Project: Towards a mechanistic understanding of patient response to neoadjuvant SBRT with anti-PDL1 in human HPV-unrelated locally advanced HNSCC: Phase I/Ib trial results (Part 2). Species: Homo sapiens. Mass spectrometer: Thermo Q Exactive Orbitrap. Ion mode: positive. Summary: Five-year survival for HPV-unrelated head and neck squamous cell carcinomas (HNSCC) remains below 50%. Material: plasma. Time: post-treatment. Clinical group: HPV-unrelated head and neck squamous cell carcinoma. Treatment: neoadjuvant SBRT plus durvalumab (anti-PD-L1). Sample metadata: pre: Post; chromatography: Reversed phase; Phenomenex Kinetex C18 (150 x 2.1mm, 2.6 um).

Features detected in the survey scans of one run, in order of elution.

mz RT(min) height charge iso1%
216.018 0.60 1.4e5 - -
142.071 0.60 1.2e5 - -
155.013 0.60 1.2e5 - -
177.007 0.60 1.1e5 - -
188.023 0.60 1.1e5 - -
197.041 0.60 1.1e5 - -
200.937 0.60 1.1e5 - -
117.022 0.60 9.5e4 - -
79.516 0.60 7.6e4 - -
259.937 0.60 5.2e5 - -
114.558 0.60 5.2e5 - -
82.019 0.60 5.0e5 - -
79.519 0.60 4.9e5 - -
315.941 0.60 4.5e5 - -
286.941 0.60 4.4e5 - -
147.990 0.60 4.0e5 - -
181.028 0.60 3.9e5 - -
168.010 0.60 3.8e5 - -
474.833 0.60 3.8e5 - -
140.002 0.60 3.8e5 - -
263.926 0.60 3.2e5 - -
72.009 0.60 3.1e5 - -
362.885 0.60 3.0e5 - -
186.044 0.60 3.0e5 - -
426.928 0.60 2.8e5 - -
155.505 0.60 2.4e5 - -
143.011 0.60 2.2e5 - -
126.983 0.60 2.2e5 - -
101.053 0.60 2.1e5 - -
106.029 0.60 2.0e5 - -
247.912 0.60 2.0e5 - -
104.532 0.60 2.0e5 - -
124.544 0.60 1.9e5 - -
72.028 0.60 1.9e5 - -
260.924 0.60 1.8e5 - -
158.049 0.60 1.8e5 - -
138.511 0.60 1.7e5 - -
515.859 0.60 1.7e5 - -
211.039 0.60 1.7e5 - -
80.988 0.60 1.6e5 - -
91.528 0.60 1.6e5 - -
158.012 0.60 1.6e5 - -
175.002 0.60 1.6e5 - -
588.813 0.60 1.6e5 - -
333.447 0.60 1.6e5 - -
146.499 0.60 1.4e5 - -
244.085 0.60 1.3e5 - -
74.975 0.60 1.3e5 - -
134.991 0.60 1.2e5 - -
145.017 0.60 1.2e5 - -
174.991 0.60 1.2e5 - -
144.992 0.60 1.2e5 - -
212.032 0.60 1.1e5 - -
92.024 0.60 1.0e5 - -
412.862 0.61 4.7e5 - -
97.534 0.61 3.9e5 - -
396.885 0.61 3.6e5 - -
81.014 0.61 3.5e5 - -
104.523 0.61 3.4e5 - -
109.042 0.61 3.2e5 - -
115.086 0.61 2.3e5 - -
113.035 0.61 2.3e5 - -
453.889 0.61 2.1e5 - -
231.065 0.61 1.9e5 - -
71.011 0.61 1.2e5 - -
548.837 0.61 5.1e5 - -
464.872 0.61 4.3e5 - -
668.835 0.61 3.3e5 - -
177.996 0.61 2.9e5 - -
101.528 0.61 2.7e5 - -
321.034 0.61 1.3e5 - -
268.961 0.61 1.1e5 - -
826.804 0.62 4.9e5 - -
606.864 0.62 4.7e5 - -
261.961 0.62 4.0e5 - -
674.851 0.62 3.6e5 - -
278.893 0.62 3.6e5 - -
292.914 0.62 3.3e5 - -
742.839 0.62 3.0e5 - -
300.915 0.62 2.5e5 - -
224.927 0.62 2.2e5 - -
182.902 0.62 1.9e5 - -
346.880 0.62 1.8e5 - -
157.028 0.62 1.7e5 - -
157.083 0.62 1.7e5 - -
118.984 0.62 1.7e5 - -
414.867 0.62 1.7e5 - -
482.855 0.62 1.5e5 - -
111.537 0.62 1.5e5 - -
108.536 0.62 1.2e5 - -
612.881 0.62 5.2e5 - -
968.795 0.62 4.4e5 - -
304.895 0.62 4.1e5 - -
748.856 0.62 4.1e5 - -
680.868 0.62 3.7e5 - -
903.816 0.62 3.4e5 - -
130.492 0.62 3.3e5 - -
662.852 0.62 3.1e5 - -
894.791 0.62 3.0e5 - -
440.870 0.62 2.6e5 - -
372.883 0.62 2.3e5 - -
307.892 0.62 2.0e5 - -
644.832 0.62 1.9e5 - -
712.819 0.62 1.8e5 - -
884.830 0.62 1.7e5 - -
306.894 0.62 1.4e5 - -
406.951 0.62 1.3e5 - -
131.090 0.62 1.3e5 - -
389.022 0.62 1.2e5 - -
151.005 0.62 1.2e5 - -
666.362 0.62 1.2e5 - -
443.867 0.62 1.0e5 - -
631.867 0.63 5.3e5 - -
767.841 0.63 4.7e5 - -
801.835 0.63 4.5e5 - -
597.873 0.63 4.4e5 - -
835.829 0.63 4.3e5 - -
869.822 0.63 3.1e5 - -
816.843 0.63 2.2e5 - -
563.879 0.63 2.1e5 - -
139.497 0.63 2.0e5 - -
395.038 0.63 1.9e5 - -
508.857 0.63 1.7e5 - -
666.988 0.63 1.3e5 - -
707.841 0.63 1.3e5 - -
940.818 0.63 5.1e5 - -
703.364 0.63 4.7e5 - -
313.035 0.63 4.4e5 - -
676.855 0.63 3.8e5 - -
737.358 0.63 3.7e5 - -
635.377 0.63 3.5e5 - -
161.128 0.63 3.3e5 - -
812.831 0.63 3.3e5 - -
839.339 0.63 3.3e5 - -
173.078 0.63 3.2e5 - -
105.042 0.63 3.0e5 - -
259.064 0.63 2.9e5 - -
771.352 0.63 2.7e5 - -
805.345 0.63 2.6e5 - -
608.868 0.63 2.6e5 - -
463.026 0.63 2.5e5 - -
381.023 0.63 2.3e5 - -
531.013 0.63 2.2e5 - -
937.810 0.63 2.2e5 - -
873.333 0.63 2.2e5 - -
245.048 0.63 2.1e5 - -
449.010 0.63 2.1e5 - -
516.997 0.63 1.8e5 - -
584.984 0.63 1.7e5 - -
336.015 0.63 1.6e5 - -
129.052 0.63 1.5e5 - -
474.939 0.63 1.5e5 - -
170.092 0.64 5.2e5 - -
710.849 0.64 4.6e5 - -
786.824 0.64 4.5e5 - -
178.059 0.64 4.3e5 - -
669.371 0.64 4.3e5 - -
744.843 0.64 3.7e5 - -
778.837 0.64 3.5e5 - -
854.811 0.64 3.2e5 - -
263.013 0.64 2.9e5 - -
601.383 0.64 2.2e5 - -
846.825 0.64 2.2e5 - -
237.109 0.64 1.1e5 - -
193.131 0.64 1.0e5 - -
663.854 0.65 5.1e5 - -
799.829 0.65 4.7e5 - -
232.917 0.65 4.6e5 - -
300.904 0.65 4.5e5 - -
765.836 0.65 3.5e5 - -
306.976 0.65 2.1e5 - -
192.074 0.65 1.8e5 - -
214.057 0.65 1.7e5 - -
188.175 0.65 1.7e5 - -
82.026 0.65 1.1e5 - -
186.912 0.65 1.9e5 - -
137.071 0.66 4.9e5 - -
284.994 0.66 2.5e5 - -
244.870 0.66 1.6e5 - -
364.916 0.66 5.2e5 - -
142.901 0.66 5.1e5 - -
170.042 0.66 4.6e5 - -
152.032 0.66 4.4e5 - -
155.043 0.66 4.4e5 - -
250.996 0.66 3.7e5 - -
189.134 0.66 3.7e5 - -
424.871 0.66 3.3e5 - -
282.844 0.66 2.7e5 - -
298.052 0.66 2.7e5 - -
338.805 0.66 2.6e5 - -
227.944 0.66 2.4e5 - -
329.923 0.66 2.0e5 - -
340.802 0.66 1.6e5 - -
270.797 0.67 4.2e5 - -
280.847 0.67 4.0e5 - -
212.839 0.67 3.5e5 - -
221.988 0.67 3.2e5 - -
273.961 0.67 2.2e5 - -
224.885 0.67 2.1e5 - -
180.904 0.67 1.9e5 - -
180.087 0.67 2.3e5 - -
79.042 0.68 3.0e5 - -
132.987 0.68 3.5e5 - -
143.082 0.68 2.5e5 - -
119.016 0.69 5.3e5 - -
232.988 0.69 4.9e5 - -
103.955 0.69 4.8e5 - -
68.997 0.69 4.8e5 - -
247.042 0.69 4.4e5 - -
548.983 0.69 4.3e5 - -
131.053 0.69 4.2e5 - -
153.139 0.69 4.1e5 - -
406.030 0.69 4.0e5 - -
622.055 0.69 3.9e5 - -
192.159 0.69 3.9e5 - -
245.076 0.69 3.7e5 - -
194.117 0.69 3.7e5 - -
282.082 0.69 3.7e5 - -
417.149 0.69 3.5e5 - -
813.078 0.69 3.4e5 - -
85.028 0.69 3.4e5 - -
87.007 0.69 3.4e5 - -
230.096 0.69 3.0e5 - -
258.109 0.69 2.9e5 - -
164.074 0.69 2.7e5 - -
162.076 0.69 2.7e5 - -
122.096 0.69 2.5e5 - -
110.060 0.69 2.4e5 - -
190.119 0.69 2.2e5 - -
211.058 0.69 2.2e5 - -
142.086 0.69 2.2e5 - -
179.048 0.69 2.2e5 - -
176.128 0.69 1.9e5 - -
203.620 0.69 1.6e5 - -
254.969 0.69 1.3e5 - -
138.055 0.69 1.1e5 - -
358.113 0.69 5.3e5 - -
247.129 0.69 5.0e5 - -
445.974 0.69 4.8e5 - -
261.057 0.69 4.6e5 - -
275.991 0.69 4.3e5 - -
655.988 0.69 4.3e5 1 44
293.097 0.69 4.0e5 - -
146.060 0.69 3.8e5 - -
180.065 0.69 3.6e5 - -
171.029 0.69 3.4e5 - -
373.124 0.69 3.3e5 - -
467.956 0.69 3.0e5 - -
654.989 0.69 2.8e5 - -
144.081 0.69 2.8e5 - -
378.079 0.69 2.6e5 - -
133.061 0.69 2.6e5 - -
527.001 0.69 2.5e5 - -
637.017 0.69 2.3e5 - -
406.233 0.69 2.3e5 - -
403.134 0.69 2.2e5 - -
328.983 0.69 2.0e5 - -
469.998 0.69 1.9e5 - -
158.117 0.69 1.9e5 - -
103.054 0.69 1.9e5 - -
338.086 0.69 1.8e5 - -
224.076 0.69 1.8e5 - -
149.060 0.69 1.8e5 - -
262.038 0.69 1.7e5 - -
189.039 0.69 1.7e5 - -
114.055 0.69 1.5e5 - -
111.005 0.69 1.4e5 - -
283.263 0.69 1.0e5 - -
463.960 0.70 4.5e5 - -
673.849 0.70 4.2e5 - -
763.826 0.70 4.0e5 - -
462.962 0.70 3.1e5 - -
761.827 0.70 3.1e5 - -
743.855 0.70 3.1e5 - -
423.007 0.70 2.6e5 - -
249.053 0.70 1.9e5 - -
195.123 0.70 1.9e5 - -
460.961 0.70 1.8e5 - -
155.107 0.70 1.4e5 - -
146.081 0.70 1.1e5 - -
818.865 0.70 5.3e5 1 32
287.979 0.70 4.0e5 - -
733.834 0.70 4.0e5 - -
332.004 0.70 2.9e5 - -
157.021 0.70 2.3e5 - -
261.131 0.70 2.0e5 - -
717.840 0.70 1.6e5 - -
270.004 0.70 1.3e5 - -
159.091 0.70 1.3e5 - -
270.154 0.70 1.1e5 - -
185.115 0.71 4.9e5 - -
262.997 0.71 2.9e5 - -
689.808 0.71 2.8e5 - -
135.003 0.71 2.4e5 - -
275.110 0.71 2.4e5 - -
677.785 0.71 2.2e5 - -
301.141 0.71 1.5e5 - -
276.986 0.71 1.1e5 - -
417.061 0.71 2.0e5 - -
125.986 0.71 1.8e5 - -
99.531 0.71 1.5e5 - -
151.035 0.71 1.4e5 - -
306.912 0.71 1.1e5 - -
354.954 0.71 9.4e4 - -
739.790 0.71 7.6e4 - -
319.136 0.71 6.5e4 - -
82.945 0.72 3.5e5 - -
94.045 0.72 3.1e5 - -
167.013 0.72 3.1e5 - -
336.944 0.72 2.4e5 - -
872.748 0.72 2.2e5 - -
164.930 0.72 2.0e5 - -
816.821 0.72 1.9e5 - -
227.079 0.72 1.7e5 - -
316.938 0.72 1.6e5 - -
191.017 0.72 1.4e5 - -
838.802 0.72 1.3e5 - -
439.043 0.72 1.3e5 - -
261.010 0.72 1.2e5 - -
97.991 0.72 1.2e5 - -
295.024 0.72 9.7e4 - -
718.698 0.72 9.7e4 - -
142.948 0.73 3.3e5 - -
174.957 0.73 3.0e5 - -
716.699 0.73 1.9e5 - -
215.983 0.73 1.5e5 - -
171.099 0.73 1.4e5 - -
82.537 0.73 1.4e5 - -
756.717 0.73 1.3e5 - -
84.057 0.73 1.1e5 - -
213.982 0.73 9.1e4 - -
826.767 0.73 8.6e4 - -
217.979 0.73 7.3e4 - -
124.087 0.73 5.5e4 - -
102.535 0.73 5.2e4 - -
760.675 0.73 8.2e4 - -
249.018 0.73 5.4e4 - -
113.060 0.73 4.6e4 - -
140.011 0.74 3.4e5 - -
167.047 0.74 8.8e4 - -
292.912 0.74 6.2e4 - -
304.024 0.74 7.8e4 - -
673.812 0.74 7.7e4 - -
112.519 0.74 6.7e4 - -
763.828 0.75 2.1e5 - -
655.801 0.75 1.6e5 - -
539.868 0.75 1.6e5 - -
377.377 0.75 1.4e5 2 35
748.697 0.75 1.2e5 1 56
367.892 0.75 1.2e5 - -
657.818 0.75 1.1e5 - -
750.812 0.75 1.0e5 - -
376.878 0.75 8.5e4 - -
122.547 0.75 8.3e4 - -
313.426 0.75 7.4e4 - -
342.957 0.75 6.2e4 - -
317.948 0.75 6.1e4 - -
75.080 0.75 5.9e4 - -
243.099 0.75 5.8e4 - -
114.073 0.75 5.2e4 - -
192.053 0.75 3.0e5 - -
314.180 0.75 1.6e5 - -
313.085 0.75 1.3e5 - -
123.040 0.75 1.2e5 - -
328.160 0.75 1.1e5 - -
148.039 0.75 1.1e5 - -
444.852 0.75 8.0e4 - -
219.040 0.75 7.9e4 - -
608.312 0.75 7.8e4 - -
806.801 0.75 6.8e4 - -
354.285 0.75 5.7e4 - -
401.994 0.75 5.3e4 - -
284.134 0.75 5.1e4 - -
75.044 0.75 5.1e4 - -
541.863 0.75 4.8e4 - -
212.143 0.76 5.0e5 - -
111.039 0.76 2.3e5 - -
97.076 0.76 1.4e5 - -
844.751 0.76 1.1e5 - -
862.724 0.76 1.1e5 1 85
189.066 0.76 9.1e4 - -
281.008 0.76 8.7e4 - -
300.201 0.76 7.7e4 - -
183.020 0.76 7.0e4 - -
487.870 0.76 6.9e4 - -
762.672 0.76 6.8e4 - -
156.984 0.76 5.5e4 - -
717.700 0.76 1.1e5 - -
707.669 0.76 6.4e4 - -
110.522 0.76 4.3e4 - -
112.519 0.77 8.2e4 - -
181.014 0.77 1.9e5 - -
237.955 0.77 1.4e5 - -
210.009 0.77 1.3e5 - -
168.983 0.77 1.2e5 - -
169.006 0.77 1.2e5 - -
176.953 0.77 1.1e5 - -
307.910 0.77 1.1e5 - -
322.949 0.77 1.1e5 - -
387.957 0.77 1.0e5 - -
